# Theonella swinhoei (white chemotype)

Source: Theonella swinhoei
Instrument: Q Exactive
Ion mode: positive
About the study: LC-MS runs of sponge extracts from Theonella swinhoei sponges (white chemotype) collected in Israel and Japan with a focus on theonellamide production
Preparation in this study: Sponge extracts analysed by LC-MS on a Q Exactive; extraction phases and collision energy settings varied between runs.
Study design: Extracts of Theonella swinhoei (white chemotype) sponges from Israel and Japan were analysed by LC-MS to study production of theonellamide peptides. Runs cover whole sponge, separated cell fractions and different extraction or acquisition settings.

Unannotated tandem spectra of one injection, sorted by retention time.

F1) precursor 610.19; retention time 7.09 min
181.0858 13
207.1015 8
225.1119 100
239.0946 11
241.1432 9
269.1379 10
285.0093 13
299.0613 11
355.0694 25
356.0698 8

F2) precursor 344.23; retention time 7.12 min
98.9846 100
133.0860 9
174.9921 49
176.9890 11
250.9999 9
252.9968 5

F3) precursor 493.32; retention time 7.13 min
141.0910 8
149.0960 4
167.0703 6
177.0910 8
177.1122 9
195.1016 35
196.1051 4
209.1534 5
239.1276 100
240.1310 12

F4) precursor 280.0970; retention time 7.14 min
57.0707 8
90.9482 6
118.9428 55
136.9532 33
149.0233 45
150.0267 5
160.9895 49
177.0050 4
179.0001 100
180.0025 7

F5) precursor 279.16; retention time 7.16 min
118.9428 15
136.9532 9
149.0233 38
150.0266 4
160.9894 46
177.0049 5
179.0000 100
180.0024 6
197.0107 3
226.8933 3

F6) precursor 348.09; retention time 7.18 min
98.9846 67
113.0600 100
114.0633 7
133.0860 25
174.9922 17
176.9891 15
177.1120 6
245.9818 19
263.9925 11
305.8518 5

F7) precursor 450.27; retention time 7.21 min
133.0860 8
177.0910 6
179.1066 10
195.1016 39
196.1049 5
197.1172 57
239.1276 100
240.1308 16
241.1432 76
362.0261 6

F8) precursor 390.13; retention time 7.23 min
149.0233 100
223.0636 22
225.0425 17
285.0094 94
286.0096 31
287.0068 21
299.0614 23
355.0696 88
356.0701 44
357.0674 32

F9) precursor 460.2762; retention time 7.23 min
73.0475 31
91.0579 91
149.0448 16
167.0553 73
225.0427 32
239.0946 16
299.0612 14
324.9853 6
342.9966 14
359.0278 100

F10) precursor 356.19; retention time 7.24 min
115.0393 9
268.9782 12
285.0093 100
286.0095 29
287.0066 18
288.0088 3
303.0198 4
325.2125 4

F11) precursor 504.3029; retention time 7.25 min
73.0475 18
91.0579 100
149.0446 12
167.0555 91
299.0612 39
300.0642 11
359.0293 12
402.9633 12
418.9946 61
419.9937 22

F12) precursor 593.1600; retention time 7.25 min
73.0475 54
91.0579 100
167.0555 22
239.0949 26
268.9773 8
285.0094 65
286.0097 15
299.0617 30
344.9758 6
355.0688 6

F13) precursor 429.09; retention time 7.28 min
167.0555 28
208.9532 100
210.9502 28
285.0095 16
342.9961 10
344.9758 24
355.0694 17
359.0280 88
360.0285 28
361.0261 19

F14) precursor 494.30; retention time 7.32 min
149.0958 4
151.1116 8
177.0909 8
177.1121 5
179.1065 15
195.1015 35
197.1171 69
239.1275 100
240.1308 15
241.1431 99

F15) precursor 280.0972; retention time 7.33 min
57.0707 6
90.9482 7
118.9428 58
136.9532 34
149.0233 30
160.9894 53
179.0000 100
180.0025 8
208.8829 4
226.8932 4

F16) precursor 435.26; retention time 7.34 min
148.9743 23
208.9531 25
210.9501 53
233.0474 47
258.0911 97
275.0205 44
276.0286 100
278.9242 20
292.9394 24
318.0740 23

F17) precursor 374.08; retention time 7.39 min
269.9776 13
270.9756 12
285.0093 61
286.0096 100
287.0069 85
288.0070 17
300.0618 9
356.0702 27
357.0676 28
358.0674 8

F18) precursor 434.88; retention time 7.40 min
149.0232 32
208.9530 59
210.9501 100
212.9469 29
322.9161 9
344.9760 13
345.9769 7
346.9741 12
357.0665 7
415.0350 6

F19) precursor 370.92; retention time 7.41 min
266.9982 4
268.9777 13
285.0094 100
286.0096 28
287.0070 15
299.0613 8
303.0194 3
355.0696 24
356.0702 9
357.0681 5

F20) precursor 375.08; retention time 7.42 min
245.9819 9
270.9757 12
285.0092 26
286.0099 25
287.0070 100
288.0067 21
288.8493 19
306.8597 16
333.8467 15
357.0685 22

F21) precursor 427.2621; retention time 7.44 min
90.9483 15
91.0580 15
98.9847 100
125.9612 13
151.9768 17
163.9767 16
165.9923 21
206.0236 16
208.9533 13
359.0282 20

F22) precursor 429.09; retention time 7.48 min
133.0861 37
167.0702 100
173.0599 48
175.0755 62
201.0909 37
219.1017 18
306.8592 17
352.8216 23
359.0284 28
413.0763 18

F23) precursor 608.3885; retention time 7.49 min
73.0476 38
91.0579 97
167.0554 71
221.0842 15
225.0428 74
226.0421 16
239.0947 100
285.0095 51
299.0611 52
355.0690 16

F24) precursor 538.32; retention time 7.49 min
149.0449 14
167.0553 22
239.0947 10
281.0494 7
299.0613 100
300.0616 36
301.0589 20
344.9762 18
359.0282 12
415.0356 10

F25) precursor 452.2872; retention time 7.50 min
71.0863 4
73.0475 9
91.0579 34
93.0548 17
98.9846 100
167.0555 9
210.9503 7
327.0767 11
362.0256 4
363.0240 6

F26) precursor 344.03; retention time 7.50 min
98.9846 100
101.0237 3
174.9921 52
176.9889 10
250.9998 10
252.9967 6

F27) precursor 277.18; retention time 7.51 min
149.0233 100
158.9738 11
158.9943 18
176.9480 7
176.9848 19
177.0047 41
189.9921 8
194.9586 6
215.9112 6
216.9193 15

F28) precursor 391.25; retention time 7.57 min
149.0233 100
150.0266 10
223.0635 18
225.0425 17
285.0091 14
286.0096 22
287.0067 20
299.0612 17
356.0701 26
357.0675 27

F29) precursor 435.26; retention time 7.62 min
149.0230 36
208.9529 52
210.9500 100
211.9548 5
212.9469 29
322.9165 5
344.9753 6
345.9739 5
346.9752 16
357.0654 10

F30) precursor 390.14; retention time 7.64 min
149.0233 100
223.0635 40
225.0424 31
285.0093 87
286.0098 31
287.0067 22
299.0614 37
355.0695 83
356.0701 40
357.0673 31

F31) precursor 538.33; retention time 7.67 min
167.0556 10
179.1067 15
195.1017 26
197.1173 61
239.1277 83
240.1311 13
241.1433 100
299.0615 51
300.0620 20
301.0594 11

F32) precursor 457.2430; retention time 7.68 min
73.0473 17
91.0579 49
149.0449 19
167.0554 97
221.0839 10
225.0426 100
227.0224 13
239.0948 79
299.0612 58
325.2114 16

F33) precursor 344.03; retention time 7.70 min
98.9846 100
101.0237 3
174.9921 50
176.9890 11
250.9999 10
252.9968 5

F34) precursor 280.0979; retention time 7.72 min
57.0707 4
72.9378 3
90.9483 6
118.9429 54
136.9533 33
149.0234 24
160.9895 51
177.0050 4
179.0002 100
180.0025 7

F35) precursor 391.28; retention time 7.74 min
149.0233 100
150.0267 10
223.0635 16
225.0424 15
285.0090 13
286.0097 23
287.0068 19
299.0613 14
356.0701 27
357.0675 28

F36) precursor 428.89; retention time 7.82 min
133.0860 36
173.0598 94
175.0755 100
208.9534 37
306.8597 39
338.8025 34
347.8978 34
352.8212 95
359.0282 65
385.8217 47

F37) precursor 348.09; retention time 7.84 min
98.9847 100
174.9922 28
176.9891 25
250.9999 3
252.9969 8
254.9937 2

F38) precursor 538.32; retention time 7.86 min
149.0448 11
167.0554 26
239.0947 10
299.0614 100
300.0619 35
301.0589 23
344.9756 20
345.9761 8
359.0281 13
415.0362 11

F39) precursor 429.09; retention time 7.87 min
167.0553 27
203.1278 11
208.9530 100
210.9501 30
285.0096 15
344.9754 27
355.0699 18
359.0279 94
360.0284 32
361.0258 19

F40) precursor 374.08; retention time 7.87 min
269.9778 11
270.9749 9
285.0091 59
286.0096 100
287.0067 83
288.0073 17
355.0692 8
356.0701 27
357.0673 25
358.0681 7

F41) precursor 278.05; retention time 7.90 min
149.0233 100
150.0266 8
159.9819 8
161.9973 44
163.9765 20
165.9923 11
204.0079 19
205.0158 13
206.0235 12
222.0184 9

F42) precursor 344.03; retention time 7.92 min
89.0603 14
98.9846 100
116.9949 3
133.0860 6
174.9921 15
176.9892 3
217.0158 5

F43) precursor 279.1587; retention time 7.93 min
57.0707 3
90.9482 4
118.9428 53
136.9532 31
149.0233 18
160.9894 55
161.9921 3
177.0048 5
179.0000 100
180.0025 7

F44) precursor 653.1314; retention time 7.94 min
73.0476 16
91.0580 100
98.9846 38
167.0558 43
239.0945 18
285.0092 26
299.0617 17
344.9775 9
359.0274 9
418.9938 9

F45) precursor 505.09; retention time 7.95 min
73.0474 16
91.0579 100
149.0451 12
167.0554 77
299.0614 30
359.0287 12
402.9620 11
418.9945 57
419.9957 20
420.9942 12

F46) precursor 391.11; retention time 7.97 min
149.0234 100
218.9952 20
245.9820 44
261.0419 25
263.9927 24
285.0094 33
286.0099 58
287.0070 47
356.0704 62
357.0676 58

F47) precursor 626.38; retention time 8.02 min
179.1065 16
195.1019 21
197.1172 62
225.0429 30
239.0957 38
239.1276 80
241.1435 100
299.0621 21
402.7759 16
420.7863 20

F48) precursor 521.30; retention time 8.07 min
149.0961 8
177.0909 12
179.1066 13
195.1016 29
197.1173 27
239.1276 100
240.1310 15
241.1432 50
299.0613 28
300.0620 10

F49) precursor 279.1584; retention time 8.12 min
57.0707 5
72.9377 3
90.9482 5
118.9428 55
136.9532 32
149.0233 24
160.9894 50
177.0049 5
179.0000 100
180.0024 6

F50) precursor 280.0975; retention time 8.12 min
57.0707 5
72.9377 3
90.9482 6
118.9428 55
136.9532 31
149.0233 27
160.9894 49
177.0049 4
179.0000 100
180.0025 7

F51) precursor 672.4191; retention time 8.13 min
73.0474 17
91.0579 100
92.0575 11
93.0548 12
167.0554 27
225.0434 10
359.0268 10
360.0283 10
361.0277 17
362.0252 13

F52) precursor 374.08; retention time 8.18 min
269.9778 11
270.9752 10
285.0094 58
286.0096 100
287.0068 87
288.0068 19
300.0616 9
356.0702 27
357.0674 26
358.0681 8

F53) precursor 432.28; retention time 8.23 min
149.0233 18
208.9532 100
210.9502 87
285.0092 24
344.9756 43
345.9753 12
355.0699 18
359.0276 16
360.0285 23
361.0269 21

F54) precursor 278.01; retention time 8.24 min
90.9482 3
118.9428 15
136.9532 9
149.0233 20
158.9943 3
160.9894 49
176.9481 3
177.0049 7
179.0000 100
189.9921 3

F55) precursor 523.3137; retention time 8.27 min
73.0475 25
91.0579 92
167.0554 90
169.0520 29
225.0423 27
299.0615 80
300.0620 58
301.0592 100
302.0598 30
346.9733 32

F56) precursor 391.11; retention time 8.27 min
149.0234 100
167.0338 10
223.0636 21
225.0425 18
285.0095 18
286.0097 27
287.0070 22
299.0615 18
356.0702 34
357.0677 30

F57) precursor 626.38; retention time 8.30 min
177.0910 7
177.1121 4
179.1066 15
195.1016 23
197.1172 53
239.1277 88
240.1310 13
241.1432 100
283.1541 4
285.1695 6

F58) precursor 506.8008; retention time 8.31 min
73.0474 21
91.0579 88
149.0451 14
167.0554 70
299.0614 14
359.0266 13
400.9825 14
418.9949 100
419.9948 43
420.9935 34

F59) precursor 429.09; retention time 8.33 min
133.0861 35
173.0599 100
175.0755 92
219.1018 27
285.0097 23
306.8596 27
347.8994 33
352.8213 42
359.0284 23
385.8205 29

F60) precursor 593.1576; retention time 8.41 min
73.0475 24
91.0580 100
167.0555 18
239.0948 21
285.0095 48
286.0099 11
299.0615 22
303.0200 6
355.0698 6
418.9949 6

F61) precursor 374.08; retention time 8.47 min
269.9779 12
270.9758 10
285.0093 59
286.0098 100
287.0068 88
288.0070 18
300.0623 9
301.0593 8
356.0703 27
357.0676 27

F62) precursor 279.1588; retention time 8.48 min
57.0707 4
90.9482 5
118.9428 55
136.9532 30
149.0233 19
160.9894 54
161.9917 3
177.0048 5
179.0000 100
180.0024 6

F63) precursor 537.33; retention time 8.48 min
149.0449 12
167.0556 23
167.0703 31
239.1275 37
299.0615 100
300.0620 31
301.0591 19
344.9761 19
359.0282 13
415.0364 14

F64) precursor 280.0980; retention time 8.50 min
57.0707 18
149.0234 100
150.0266 10

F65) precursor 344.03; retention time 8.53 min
98.9847 100
114.0917 3
133.0861 17
174.9923 50
175.0755 3
176.9891 10
177.1121 4
251.0001 9
252.9969 5
258.8845 2

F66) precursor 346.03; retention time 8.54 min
98.9846 100
108.0659 4
174.9921 40
176.9889 16
187.9165 3
205.9271 5
228.9559 3
250.9998 6
252.9960 8
271.0025 8

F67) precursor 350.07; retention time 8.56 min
98.9847 100
100.9888 3
101.0602 5
149.0234 6
174.9921 13
176.9890 34
252.9973 6
254.9939 5
282.1590 3

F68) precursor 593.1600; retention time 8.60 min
73.0475 48
91.0580 100
167.0555 21
239.0948 27
268.9776 8
285.0094 61
286.0098 14
299.0616 27
300.0620 8
355.0705 9

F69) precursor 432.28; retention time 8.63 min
133.0861 100
167.0703 18
175.0755 30
177.1123 26
195.1018 10
239.1273 10
288.8488 10
306.8593 19
347.8991 11
352.8222 9

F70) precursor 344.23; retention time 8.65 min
98.9846 100
101.0236 3
174.9921 51
176.9889 10
250.9998 9
252.9967 5

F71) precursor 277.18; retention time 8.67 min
149.0233 100
158.9943 14
176.9482 8
176.9848 11
177.0048 33
189.9922 9
194.9586 8
215.9115 9
216.9194 24
233.9218 9

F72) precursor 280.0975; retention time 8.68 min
57.0707 3
90.9483 6
118.9429 63
136.9533 33
149.0234 18
160.9896 66
161.9920 4
177.0050 4
179.0002 100
180.0026 7

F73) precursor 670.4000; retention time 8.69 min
195.1015 23
197.1172 45
239.1275 100
240.1309 15
241.1431 92
283.1531 5
285.1690 5
325.1643 5
359.0281 5
360.0278 4

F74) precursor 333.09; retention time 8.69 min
98.9847 100
174.9915 5
176.9893 11
188.9250 7
203.9117 5
212.9613 6
220.9953 5
229.9273 6
230.9721 12
263.0421 5

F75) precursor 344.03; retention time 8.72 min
98.9846 100
101.0237 2
174.9921 52
176.9889 10
250.9998 10
252.9968 6

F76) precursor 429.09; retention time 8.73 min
133.0861 20
173.0599 100
175.0756 61
201.0911 27
219.1018 17
306.8592 18
347.8981 21
352.8214 24
359.0283 24
385.8195 19

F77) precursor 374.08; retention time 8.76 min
269.9778 11
270.9754 11
285.0093 58
286.0097 100
287.0068 88
288.0069 18
300.0616 9
356.0699 28
357.0674 24
358.0680 8

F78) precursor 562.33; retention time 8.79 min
167.0705 10
173.0597 52
174.0630 9
175.0754 59
177.1122 13
201.0909 100
202.0944 16
217.0858 13
219.1015 23
547.3104 9

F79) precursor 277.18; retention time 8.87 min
116.9475 10
149.0233 100
158.9738 13
158.9943 37
176.9849 20
177.0048 83
215.9111 11
216.9194 32
233.9217 12
255.8808 9

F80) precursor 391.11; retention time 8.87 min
149.0233 92
245.9819 100
260.0338 29
261.0414 32
263.9924 58
285.0093 31
286.0096 50
287.0070 43
356.0702 57
357.0677 55

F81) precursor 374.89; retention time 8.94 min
270.9755 13
285.0092 30
286.0097 27
287.0068 100
288.0071 22
289.0046 8
301.0591 9
355.0695 7
357.0673 29
358.0677 9

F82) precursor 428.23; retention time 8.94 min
149.0448 6
167.0554 28
203.1276 12
208.9531 46
225.0420 4
297.2171 11
341.0178 5
342.9966 10
359.0279 100
360.0284 31

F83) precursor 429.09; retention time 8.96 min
133.0861 13
173.0599 100
174.0632 13
175.0756 44
217.0861 19
219.1020 12
306.8591 11
347.8993 14
352.8229 16
385.8192 15

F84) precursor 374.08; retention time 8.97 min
269.9767 9
270.9742 10
285.0091 52
286.0095 100
287.0066 85
288.0063 20
288.8492 12
333.8457 15
356.0695 21
357.0667 23

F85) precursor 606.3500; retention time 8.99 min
167.0554 34
221.0842 14
225.0428 85
226.0425 11
227.0217 9
239.0947 100
240.0957 15
299.0612 48
300.0612 9
359.0273 6

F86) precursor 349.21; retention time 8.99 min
98.9846 100
100.9889 2
101.0602 4
149.0235 4
174.9922 16
175.9960 2
176.9891 31
177.9925 2
252.9970 6
254.9937 4

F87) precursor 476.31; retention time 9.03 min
133.0860 100
171.1016 56
175.0755 72
177.1122 33
201.0910 30
219.1016 21
225.0427 20
231.1590 24
239.0945 23
299.0614 20

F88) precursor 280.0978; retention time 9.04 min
57.0707 18
149.0233 100
150.0266 10

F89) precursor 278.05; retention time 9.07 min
90.9482 2
116.9637 2
118.9427 15
136.9531 10
149.0232 10
158.9942 4
160.9893 62
177.0049 6
178.9998 100

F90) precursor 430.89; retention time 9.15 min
167.0555 23
208.9531 100
210.9503 53
285.0089 30
344.9748 31
355.0704 26
356.0704 10
359.0278 80
360.0283 29
361.0269 27

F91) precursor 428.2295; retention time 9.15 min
57.0707 2
71.0861 4
73.0475 13
75.0004 9
91.0581 13
98.9847 100
149.0446 2
167.0560 13
208.9533 6
359.0275 9

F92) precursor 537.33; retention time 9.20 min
167.0556 20
167.0703 45
195.1016 23
239.1274 18
299.0614 100
300.0620 30
301.0593 18
344.9762 18
359.0282 13
415.0363 14

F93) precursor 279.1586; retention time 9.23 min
90.9482 4
116.9475 3
118.9428 57
136.9532 29
149.0233 11
160.9894 57
161.9919 3
177.0050 5
179.0000 100
180.0024 6

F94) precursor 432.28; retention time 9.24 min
149.0232 23
167.0552 14
208.9530 100
210.9500 77
285.0097 23
344.9756 50
355.0691 30
359.0279 13
360.0291 22
361.0258 26

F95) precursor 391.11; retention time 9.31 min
149.0234 100
197.1172 32
245.9820 96
263.9925 56
286.0099 42
287.0071 38
288.8491 33
306.8596 36
356.0702 51
357.0675 47

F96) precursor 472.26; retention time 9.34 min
173.0599 33
180.8879 32
206.9041 28
316.8790 35
338.8034 22
340.8203 100
358.8310 54
427.0438 24
443.0306 56
444.0317 24

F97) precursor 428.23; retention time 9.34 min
151.9767 17
163.9764 14
165.9922 17
167.0555 26
203.1280 13
206.0236 11
208.9532 60
297.2159 12
359.0281 100
360.0288 34

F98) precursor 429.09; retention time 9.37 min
133.0861 17
173.0599 100
174.0632 13
175.0756 60
217.0861 32
219.1019 18
306.8590 12
347.8988 15
352.8217 14
385.8207 8

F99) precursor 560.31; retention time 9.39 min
180.8879 19
206.9035 21
222.8982 22
316.8806 21
338.8024 51
339.8122 19
340.8210 100
356.8164 21
357.8217 19
358.8304 46

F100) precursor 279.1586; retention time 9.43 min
72.9378 4
90.9482 6
118.9428 59
136.9532 31
149.0233 20
160.9894 63
161.9919 4
177.0050 5
179.0000 100
180.0026 6

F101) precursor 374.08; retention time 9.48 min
269.9779 14
270.9758 11
285.0093 62
286.0096 100
287.0069 92
288.0072 19
300.0624 10
356.0706 24
357.0680 23
358.0691 9

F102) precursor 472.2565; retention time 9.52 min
89.0603 10
105.0338 5
133.0859 4
145.0647 2
173.0598 100
174.0630 12
175.0759 6
189.0910 3
217.0858 14
218.0893 2

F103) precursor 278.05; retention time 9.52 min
90.9482 2
116.9636 2
118.9428 15
136.9532 9
149.0233 12
158.9943 4
160.9894 56
177.0050 6
178.9999 100
197.0105 2

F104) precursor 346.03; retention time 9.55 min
98.9846 100
174.9921 38
176.9890 15
199.0051 3
217.0160 6
218.9952 3
245.9817 4
250.9999 6
252.9965 5
261.0055 7

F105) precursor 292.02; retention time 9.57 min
90.9482 23
130.9791 43
132.9582 19
132.9947 18
148.9896 48
174.0337 23
175.0052 65
188.9247 22
193.0157 100
230.9717 35

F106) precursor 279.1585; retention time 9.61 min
72.9378 4
90.9482 6
118.9429 51
136.9532 36
149.0233 18
160.9895 57
161.9921 3
177.0051 5
179.0001 100
180.0025 6

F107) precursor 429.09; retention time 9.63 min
133.0861 19
173.0599 21
175.0755 100
176.0790 9
219.1017 27
347.8980 11
352.8216 14
359.0285 9
385.8213 10
413.0770 9

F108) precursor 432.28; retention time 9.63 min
208.9528 100
210.9502 91
230.0232 24
258.0911 53
276.0278 41
285.0088 34
316.8799 31
344.9742 47
355.0693 27
360.0269 30

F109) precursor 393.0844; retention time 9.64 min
57.0707 12
71.0863 15
73.0476 3
91.0580 5
149.0234 100
150.0267 11
167.0339 5
227.0398 4
288.0073 3
301.0587 3

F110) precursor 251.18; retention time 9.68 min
90.9482 21
129.0548 17
130.9791 33
132.9583 20
146.0025 20
148.9895 54
150.9688 29
151.0050 16
175.0052 57
193.0157 100

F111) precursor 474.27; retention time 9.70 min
133.0860 61
173.0598 53
174.0630 9
175.0754 100
176.0790 12
177.1123 23
217.0860 18
219.1014 33
367.2116 9
459.2583 7

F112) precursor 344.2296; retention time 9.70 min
89.0603 16
98.9846 100
105.0338 4
116.9950 3
133.0860 7
174.9921 15
175.0753 7
176.9892 3

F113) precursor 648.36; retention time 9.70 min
189.0904 14
201.0912 33
217.0859 100
218.0892 18
219.1015 60
239.1276 15
307.1544 14
351.1793 21
367.2115 29
633.3500 17

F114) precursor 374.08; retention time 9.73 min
269.9779 16
270.9755 13
285.0094 52
286.0096 100
287.0068 87
288.0068 18
288.8494 11
333.8459 11
356.0699 25
357.0680 21

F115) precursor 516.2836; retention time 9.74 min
89.0603 8
105.0338 5
133.0860 3
145.0649 2
173.0598 100
174.0631 12
175.0761 5
189.0912 2
217.0859 12

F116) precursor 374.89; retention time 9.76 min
270.9751 13
285.0092 30
286.0097 26
287.0069 100
288.0074 22
289.0043 9
301.0594 9
355.0697 6
357.0674 29
358.0679 10

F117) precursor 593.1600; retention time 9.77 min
73.0475 27
91.0579 100
167.0555 17
239.0948 22
268.9780 6
285.0093 49
286.0097 12
299.0614 23
300.0621 6
355.0694 7

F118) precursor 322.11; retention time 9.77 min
72.9378 18
90.9482 20
146.9739 17
164.9845 17
165.9923 27
204.0443 28
208.8829 67
226.8934 100
247.0625 35
253.8804 74
